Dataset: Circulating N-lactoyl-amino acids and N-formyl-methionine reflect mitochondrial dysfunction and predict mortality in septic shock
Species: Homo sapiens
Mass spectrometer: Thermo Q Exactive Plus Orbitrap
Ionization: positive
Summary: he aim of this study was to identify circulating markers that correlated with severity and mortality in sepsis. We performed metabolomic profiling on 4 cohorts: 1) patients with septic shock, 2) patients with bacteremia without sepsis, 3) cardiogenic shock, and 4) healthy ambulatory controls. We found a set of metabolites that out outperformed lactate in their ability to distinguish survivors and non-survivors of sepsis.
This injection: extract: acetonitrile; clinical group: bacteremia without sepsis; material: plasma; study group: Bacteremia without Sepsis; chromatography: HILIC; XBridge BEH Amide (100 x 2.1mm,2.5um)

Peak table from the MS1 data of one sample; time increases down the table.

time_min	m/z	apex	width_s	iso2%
6.96	522.203	6.1e4	6	-
6.96	261.077	6.0e4	65	-
6.96	392.981	5.9e4	51	-
6.96	368.002	5.8e4	71	-
6.96	158.081	5.8e4	54	-
6.96	283.160	4.9e4	8	-
6.96	372.995	4.6e4	20	-
6.96	262.081	4.1e4	21	-
6.98	331.148	5.0e5	10	-
6.98	359.125	2.0e5	69	-
6.98	381.026	1.6e5	22	-
6.98	347.122	1.6e5	10	-
6.98	317.132	1.5e5	6	-
6.98	430.162	1.1e5	66	-
6.98	119.090	1.1e5	460	-
6.98	323.152	9.7e4	6	-
6.98	157.074	8.1e4	41	-
6.98	403.008	6.9e4	11	-
6.98	289.072	6.8e4	69	-
6.98	188.176	6.7e4	26	-
6.98	263.056	6.5e4	66	-
6.98	320.035	6.2e4	12	-
6.98	359.031	6.0e4	15	-
6.98	111.075	5.8e4	33	-
6.98	239.139	5.6e4	5	-
6.98	386.124	5.1e4	69	-
6.98	501.199	4.9e4	53	-
6.98	263.038	4.7e4	51	-
6.98	241.572	4.6e4	30	-
6.98	336.009	4.5e4	11	-
6.98	330.098	4.4e4	52	-
6.98	377.146	4.4e4	14	-
6.98	412.964	4.2e4	34	-
6.98	572.236	4.0e4	17	-
6.98	261.088	3.5e4	42	-
7.00	169.058	3.8e5	30	-
7.00	155.043	7.4e4	54	-
7.00	274.911	4.0e4	48	-
7.02	178.059	1.7e5	33	-
7.02	247.140	1.6e5	6	-
7.02	156.084	5.5e4	28	-
7.02	198.085	5.4e4	21	-
7.02	367.074	4.4e4	5	-
7.02	277.029	4.0e4	15	-
7.04	157.080	4.9e5	38	-
7.04	291.155	4.5e5	6	-
7.04	297.176	2.6e5	8	-
7.04	185.033	1.3e5	32	-
7.04	314.183	1.3e5	6	-
7.04	84.081	9.0e4	11	-
7.04	219.134	7.8e4	8	-
7.04	151.048	6.1e4	21	-
7.04	255.047	5.8e4	14	-
7.04	288.088	4.9e4	69	-
7.04	273.145	4.1e4	9	-
7.04	255.134	3.7e4	6	-
7.04	199.069	3.6e4	33	-
7.06	306.977	1.3e5	23	-
7.06	304.162	5.9e4	9	-
7.06	152.071	5.8e4	86	-
7.06	346.970	3.5e4	22	-
7.08	278.987	7.8e5	14	12
7.08	284.995	2.9e5	23	-
7.08	156.083	4.3e4	24	-
7.08	300.969	4.1e4	27	-
7.08	194.033	3.9e4	25	-
7.08	305.046	3.4e4	62	-
7.11	281.049	9.6e4	64	-
7.11	156.071	5.5e4	13	-
7.11	396.100	4.7e4	10	-
7.11	322.077	4.6e4	5	-
7.13	196.010	9.3e4	14	-
7.15	233.150	3.5e5	6	-
7.17	204.134	2.6e5	11	-
7.17	225.124	1.3e5	8	-
7.19	226.116	2.5e5	13	-
7.19	242.090	1.6e5	13	-
7.19	239.139	5.6e4	8	-
7.19	258.980	4.9e4	67	-
7.21	302.135	3.2e5	13	-
7.21	254.976	4.7e4	58	-
7.21	156.071	3.7e4	27	-
7.25	300.092	1.9e5	11	-
7.25	168.946	1.4e5	68	-
7.25	178.108	1.3e5	10	-
7.25	164.921	1.1e5	66	-
7.25	375.099	8.5e4	65	-
7.25	251.160	6.5e4	8	-
7.25	197.115	5.6e4	11	-
7.25	257.180	5.0e4	6	-
7.25	298.138	4.2e4	9	-
7.25	218.100	4.1e4	10	-
7.25	299.095	4.0e4	13	-
7.27	130.159	6.1e4	281	-
7.27	250.892	4.9e4	68	-
7.27	290.171	4.5e4	6	-
7.30	318.202	3.6e4	8	-
7.32	226.905	5.4e4	55	-
7.32	446.136	4.9e4	63	-
7.32	232.141	4.2e4	8	-
7.34	184.074	6.1e5	15	-
7.34	114.092	5.1e5	77	-
7.34	88.076	4.9e5	80	-
7.34	80.050	3.4e5	63	-
7.34	118.123	2.9e5	77	-
7.34	234.918	1.1e5	66	-
7.34	142.939	9.4e4	65	-
7.34	184.920	5.8e4	67	-
7.34	226.988	3.9e4	65	-
7.36	304.162	6.4e5	8	-
7.36	206.055	6.9e4	17	-
7.36	194.103	5.5e4	244	-
7.36	250.949	3.5e4	66	-
7.38	279.155	7.1e4	13	-
7.38	288.167	5.7e4	8	-
7.38	290.146	4.9e4	10	-
7.45	276.156	1.8e5	12	-
7.45	262.140	6.2e4	12	-
7.53	144.928	4.1e5	67	-
7.53	186.912	1.3e5	55	-
7.53	71.060	4.2e4	13	-
7.53	154.061	3.5e4	15	-
7.55	188.116	1.2e5	5	-
7.55	375.224	7.8e4	5	-
7.55	172.108	7.0e4	8	-
7.55	70.065	5.0e4	14	-
7.58	317.056	4.1e5	258	-
7.58	164.074	4.1e5	14	5
7.58	204.148	2.5e5	12	-
7.58	158.129	8.2e4	13	-
7.58	244.166	7.3e4	12	-
7.58	202.886	4.9e4	52	-
7.58	457.022	4.8e4	54	-
7.58	119.082	4.5e4	68	-
7.58	225.132	3.4e4	8	-
7.60	399.145	3.0e5	19	-
7.66	451.005	4.9e4	50	-
7.66	242.642	4.6e4	7	-
7.71	78.956	5.3e4	70	-
7.77	160.902	5.2e4	54	-
7.79	313.121	4.9e4	9	-
7.81	188.140	4.5e5	10	-
7.84	174.124	2.6e5	12	-
7.84	236.998	1.3e5	68	-
7.84	284.889	4.7e4	53	-
7.84	279.686	4.3e4	17	-
7.84	180.895	3.7e4	62	-
7.88	339.038	1.2e5	54	-
7.88	239.002	1.0e5	63	-
7.88	361.020	6.8e4	53	-
7.88	132.077	5.8e4	9	-
7.88	250.988	5.5e4	76	-
7.90	221.150	2.0e5	8	-
7.90	242.908	6.3e4	37	-
7.90	289.151	4.3e4	10	-
7.92	214.032	9.7e4	50	-
7.92	487.950	3.5e4	32	-
7.94	142.948	7.2e5	46	-
7.94	164.930	5.1e5	53	-
7.94	220.926	1.7e5	32	-
7.94	180.904	1.5e5	46	-
7.94	262.907	1.2e5	35	-
7.94	389.973	1.2e5	73	-
7.94	204.135	8.9e4	8	-
7.94	173.103	6.9e4	25	-
7.94	465.968	3.8e4	35	-
7.97	158.922	8.8e4	299	-
7.97	144.113	6.8e4	11	-
7.97	190.132	4.9e4	10	-
7.97	300.892	4.2e4	23	-
7.97	236.900	3.7e4	26	-
7.97	260.172	3.7e4	8	-
8.01	74.024	5.7e4	5	-
8.03	205.155	8.2e5	15	-
8.03	75.055	5.1e5	69	-
8.03	70.065	4.7e5	6	-
8.03	175.091	1.1e5	5	-
8.03	235.057	1.1e5	12	-
8.03	175.136	7.2e4	10	-
8.03	297.020	6.0e4	12	-
8.03	175.100	5.0e4	5	-
8.03	241.065	4.4e4	10	-
8.05	219.083	4.3e5	10	-
8.05	175.040	1.9e5	14	-
8.05	146.093	9.0e4	14	-
8.05	179.090	7.0e4	15	-
8.05	217.054	6.1e4	11	-
8.05	148.108	5.5e4	6	-
8.05	520.121	4.9e4	14	-
8.05	491.169	4.0e4	9	-
8.05	542.103	3.6e4	10	-
8.07	145.108	1.6e5	10	-
8.07	131.101	1.5e5	15	-
8.07	157.108	1.4e5	10	-
8.07	295.078	1.1e5	14	-
8.07	116.074	6.0e4	37	-
8.07	128.082	4.7e4	32	-
8.09	158.093	7.5e5	9	-
8.09	349.231	3.6e5	10	-
8.09	177.061	3.1e5	25	-
8.09	213.075	2.2e5	14	-
8.09	83.060	1.5e5	211	-
8.09	371.212	1.3e5	10	-
8.09	275.038	8.9e4	26	-
8.09	173.862	8.4e4	10	-
8.09	176.389	8.2e4	16	-
8.09	253.096	7.7e4	16	-
8.09	193.036	5.2e4	14	-
8.09	351.173	4.8e4	7	-
8.09	116.082	3.9e4	95	-
8.09	333.034	3.7e4	12	-
8.09	489.192	3.6e4	9	-
8.11	246.181	8.0e5	9	-
8.11	131.090	3.0e5	4	-
8.11	252.134	2.0e5	10	-
8.11	129.102	2.0e5	4	-
8.11	114.103	8.6e4	18	-
8.11	123.594	5.9e4	6	-
8.11	393.195	3.9e4	7	-
8.11	511.174	3.5e4	10	-
8.13	191.139	7.9e5	13	-
8.13	70.065	6.2e5	20	-
8.13	112.087	2.1e5	18	-
8.13	85.076	1.4e5	25	-
8.13	116.066	5.6e4	9	-
8.13	161.120	4.9e4	10	-
8.15	102.091	8.1e5	5	-
8.15	158.093	6.6e5	11	-
8.15	175.125	6.5e5	17	-
8.15	175.196	2.4e5	14	-
8.15	175.132	1.8e5	21	-
8.15	175.088	9.3e4	14	-
8.15	205.092	7.7e4	11	-
8.15	365.188	7.2e4	11	-
8.15	185.092	3.5e4	26	-
8.17	99.092	3.6e5	7	-
8.17	175.198	1.9e5	12	-
8.17	97.076	1.2e5	54	-
8.17	345.149	1.1e5	15	-
8.17	175.147	1.1e5	14	-
8.17	134.094	9.7e4	32	-
8.17	74.024	9.7e4	18	-
8.17	175.102	9.1e4	15	-
8.17	73.063	7.8e4	15	-
8.17	87.079	5.8e4	15	-
8.17	479.123	5.0e4	12	-
8.17	143.118	4.7e4	25	-
8.17	82.065	3.9e4	19	-
8.19	183.110	1.8e5	11	-
8.19	175.097	1.0e5	12	-
8.19	162.126	9.6e4	9	-
8.19	99.067	9.3e4	343	-
8.19	113.107	9.1e4	11	-
8.19	117.102	8.4e4	19	-
8.19	159.611	7.6e4	9	-
8.19	101.107	6.6e4	15	-
8.19	485.144	6.3e4	16	-
8.19	387.030	5.0e4	17	-
8.19	142.123	4.6e4	45	-
8.19	131.084	3.7e4	10	-
8.21	88.076	5.5e5	242	-
8.21	75.055	5.4e5	11	-
8.21	129.102	5.4e5	9	-
8.21	128.071	4.2e5	19	-
8.21	118.123	3.1e5	13	-
8.21	100.076	2.5e5	21	-
8.21	289.054	2.4e5	17	-
8.21	359.164	2.4e5	12	-
8.21	185.069	2.2e5	14	-
8.21	98.097	2.1e5	11	12
8.21	207.051	1.9e5	16	-
8.21	311.035	1.7e5	19	-
8.21	514.096	1.2e5	22	-
8.21	145.108	1.2e5	6	-
8.21	85.065	1.2e5	12	-
8.21	190.157	1.0e5	10	-
8.21	279.203	9.7e4	15	-
8.21	337.182	7.2e4	11	-
8.21	536.078	6.1e4	21	-
8.21	477.150	6.1e4	15	-
8.21	375.138	6.1e4	11	-
8.21	144.138	5.5e4	12	-
8.21	239.106	4.9e4	25	-
8.21	131.129	4.7e4	21	-
8.21	439.203	4.4e4	17	-
8.21	527.251	4.3e4	11	-
8.21	117.068	4.1e4	39	-
8.21	499.132	3.8e4	15	-
8.21	457.141	3.5e4	12	-
8.23	114.066	2.4e5	16	-
8.23	492.114	1.6e5	19	-
8.23	293.218	1.5e5	9	-
8.23	231.069	9.7e4	21	-
8.23	171.053	9.0e4	24	-
8.23	98.060	8.4e4	45	-
8.23	327.009	7.7e4	24	-
8.23	112.076	7.1e4	20	-
8.23	367.031	5.4e4	19	-
8.23	638.219	5.3e4	14	-
8.23	315.200	5.1e4	11	-
8.23	154.061	4.9e4	127	-
8.23	173.864	4.3e4	6	-
8.23	409.012	4.0e4	12	-
8.25	260.197	1.6e5	10	-
8.25	147.121	7.3e4	10	-
8.25	171.077	3.8e4	144	-
8.27	134.101	6.9e5	36	-
8.27	155.079	3.4e5	29	-
8.27	179.128	2.4e5	11	-
8.27	357.249	1.8e5	10	-
8.27	116.075	8.1e4	33	-
8.27	133.092	7.9e4	25	-
8.27	247.043	4.4e4	19	-
8.27	142.061	3.8e4	438	-
8.27	297.041	3.6e4	27	-
8.27	178.123	3.5e4	89	-
8.29	114.092	5.1e5	77	-
8.29	80.050	3.7e5	21	-
8.29	144.982	2.4e5	259	-
8.29	273.080	9.8e4	21	-
8.29	133.103	9.0e4	37	-
8.29	116.067	7.6e4	25	-
8.29	463.161	5.1e4	16	-
8.31	144.102	2.0e5	15	-
8.31	146.980	1.2e5	272	-
8.31	147.118	1.0e5	16	-
8.31	146.081	5.5e4	456	-
8.31	175.199	4.1e4	25	-
8.34	98.071	7.7e4	323	-
8.34	124.039	5.7e4	73	-
8.34	132.077	3.9e4	15	-
8.36	133.101	1.3e5	7	-
8.36	133.104	6.0e4	14	-
8.38	315.068	3.8e4	6	-
8.44	163.108	7.0e4	36	-
8.46	147.107	4.8e4	15	-
8.50	116.067	5.4e4	27	-
8.53	144.928	2.3e5	232	-
8.57	176.141	5.6e4	10	-
8.57	130.123	5.3e4	13	-
8.57	160.902	3.5e4	53	-
8.61	128.954	6.9e5	20	-
8.61	309.166	4.1e4	36	-
8.61	132.077	3.6e4	48	-
8.74	128.954	6.4e5	6	-
8.78	104.071	4.0e5	494	-
8.78	175.113	5.9e4	14	-
8.80	298.188	1.8e5	14	-
8.80	137.071	7.2e4	142	-
8.87	198.037	4.3e4	116	-
9.01	159.149	6.1e4	28	-
9.03	236.096	6.2e4	63	-
9.06	734.975	6.1e4	47	-
9.12	367.991	8.6e5	67	-
9.12	389.973	4.0e5	76	-
9.12	331.054	3.2e5	67	-
9.12	344.014	1.9e5	56	-
9.12	214.032	1.8e5	108	-
9.12	363.036	7.6e4	59	-
9.12	712.993	6.7e4	54	-
9.12	471.977	6.0e4	76	-
9.12	756.957	3.6e4	37	-
9.12	176.103	3.5e4	100	-
9.14	315.065	8.7e4	41	-
9.14	509.933	6.4e4	85	-
9.23	487.951	1.3e5	72	-
9.25	465.968	1.8e5	65	-
9.25	324.002	7.4e4	67	-
9.25	365.996	5.3e4	67	-
9.25	708.038	4.5e4	49	-
9.25	467.951	3.6e4	77	-
9.27	147.077	8.9e5	12	-
9.27	235.093	7.0e5	64	-
9.27	130.050	6.4e5	12	-
9.27	128.954	6.1e5	8	-
9.27	177.087	4.2e5	109	-
9.27	302.020	1.2e5	65	-
9.27	383.965	1.2e5	69	-
9.27	405.947	1.1e5	63	-
9.27	368.994	9.8e4	61	-
9.27	445.969	4.9e4	65	-
9.27	332.057	4.3e4	65	-
9.29	87.046	4.1e4	42	-
9.40	147.077	8.7e5	47	-
9.40	130.050	6.1e5	51	-
9.40	443.986	1.4e5	65	-
9.40	565.927	3.9e4	94	-
9.42	147.113	9.9e5	69	-
9.42	128.954	6.2e5	13	-
9.42	89.035	1.2e5	413	-
9.74	128.954	6.8e5	19	-
9.74	87.046	3.5e4	13	-
9.87	154.061	4.0e4	10	-
9.89	339.038	1.0e5	190	-
9.89	257.074	5.0e4	144	-
9.91	242.908	7.3e4	197	-
9.96	154.061	3.9e4	60	-
10.09	142.939	4.3e4	229	-
10.09	290.269	3.7e4	268	-
10.24	361.020	5.3e4	197	-
